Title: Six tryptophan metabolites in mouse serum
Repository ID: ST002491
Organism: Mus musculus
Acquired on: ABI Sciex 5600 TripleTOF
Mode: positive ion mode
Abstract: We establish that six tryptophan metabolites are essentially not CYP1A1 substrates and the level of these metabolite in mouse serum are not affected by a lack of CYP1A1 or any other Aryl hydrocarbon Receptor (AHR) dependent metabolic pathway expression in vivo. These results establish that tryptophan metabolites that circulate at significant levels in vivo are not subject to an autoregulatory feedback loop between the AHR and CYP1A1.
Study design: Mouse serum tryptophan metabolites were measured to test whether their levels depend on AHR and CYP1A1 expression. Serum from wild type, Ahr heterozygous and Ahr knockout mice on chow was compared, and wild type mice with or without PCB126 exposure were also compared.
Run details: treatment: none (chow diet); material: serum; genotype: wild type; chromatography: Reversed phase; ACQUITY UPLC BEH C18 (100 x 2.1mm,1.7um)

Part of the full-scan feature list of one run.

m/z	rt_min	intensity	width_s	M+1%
427.7396	6.74	5.6e1	18	-
832.4902	6.78	4.7e2	23	53
275.0913	6.78	3.5e2	10	-
125.0957	6.78	1.8e2	13	-
209.0784	6.82	8.6e2	10	-
183.1011	6.82	7.0e2	8	-
151.0754	6.82	6.3e2	10	-
416.2852	6.82	4.3e2	10	-
399.2579	6.82	4.3e2	13	-
137.0959	6.82	3.1e2	21	-
123.0800	6.82	2.5e2	23	-
259.1539	6.82	2.3e2	21	-
119.0855	6.82	2.2e2	28	-
245.0771	6.82	1.8e2	16	-
783.9470	6.82	1.8e2	26	-
588.3387	6.82	1.5e2	21	-
762.4324	6.82	1.2e2	26	-
165.0907	6.82	1.1e2	13	-
719.4085	6.87	3.8e2	23	63
894.0122	6.87	2.5e2	18	-
657.8755	6.87	2.4e2	26	98
677.3917	6.87	2.2e2	34	-
483.2730	6.87	2.1e2	16	-
831.4817	6.87	2.0e2	28	-
225.1087	6.87	1.6e2	41	-
627.3895	6.87	1.4e2	10	-
279.1184	6.87	1.2e2	44	-
507.6411	6.87	1.2e2	16	-
72.9368	6.87	1.1e2	80	-
603.3476	6.87	1.1e2	13	-
502.3121	6.87	9.2e1	16	-
84.9945	6.87	6.0e1	21	-
167.1040	6.91	1.2e3	8	-
158.9608	6.91	9.4e2	186	-
642.8717	6.91	8.4e2	16	58
944.5630	6.91	5.4e2	10	-
774.9480	6.91	4.1e2	18	51
950.0475	6.91	3.9e2	16	-
769.4461	6.91	3.9e2	23	-
839.4767	6.91	3.8e2	16	-
325.2212	6.91	3.8e2	10	-
714.4132	6.91	3.6e2	21	-
943.5594	6.91	3.3e2	36	-
279.0946	6.91	2.0e2	21	-
173.0787	6.91	1.9e2	36	-
991.7442	6.91	1.9e2	16	-
752.9560	6.91	1.9e2	28	-
143.9577	6.91	1.8e2	16	-
818.4741	6.91	1.7e2	23	-
755.4419	6.91	1.6e2	23	-
164.9196	6.91	1.5e2	28	-
821.8773	6.91	1.5e2	23	-
124.0863	6.91	1.2e2	52	-
481.2594	6.91	1.1e2	31	-
109.1003	6.95	9.6e2	10	-
227.1264	6.95	2.5e2	18	-
271.1518	6.95	2.2e2	13	-
789.4657	6.95	2.0e2	13	-
620.8883	6.95	1.9e2	21	84
414.2657	6.95	1.7e2	16	-
332.0947	6.95	1.0e2	18	-
267.1200	6.99	9.0e2	10	-
594.3432	6.99	3.9e2	28	50
361.1844	6.99	1.6e2	26	-
209.1155	6.99	1.3e2	18	-
726.4188	6.99	9.9e1	23	-
697.3954	6.99	8.8e1	21	-
436.1598	7.04	1.1e3	8	-
243.1012	7.04	9.3e2	8	-
698.4043	7.04	4.7e2	21	93
713.9114	7.04	4.0e2	28	-
830.4759	7.04	4.0e2	23	92
195.0998	7.04	3.3e2	26	-
335.0232	7.04	2.9e2	21	-
775.4440	7.04	2.7e2	23	-
538.8082	7.04	2.7e2	26	-
894.5123	7.04	2.4e2	16	108
895.5296	7.04	1.9e2	21	-
873.5057	7.04	1.7e2	18	-
572.3605	7.04	1.6e2	28	-
249.1861	7.04	1.3e2	28	-
195.9125	7.04	1.3e2	80	-
126.9615	7.04	1.1e2	80	-
179.1062	7.04	1.0e2	16	-
753.4279	7.04	9.1e1	16	-
177.0893	7.08	3.5e2	10	-
886.0145	7.08	2.9e2	18	157
676.4153	7.08	1.7e2	26	-
576.6916	7.08	1.4e2	10	-
949.5530	7.08	1.3e2	31	-
648.3488	7.08	1.3e2	13	-
809.4728	7.12	6.5e2	16	52
753.9384	7.12	5.6e2	23	94
649.8786	7.12	4.7e2	23	89
460.3119	7.12	3.8e2	10	-
941.5472	7.12	3.7e2	16	87
997.5828	7.12	3.5e2	23	67
389.2176	7.12	3.2e2	8	-
768.9446	7.12	2.9e2	18	-
713.4074	7.12	2.4e2	41	-
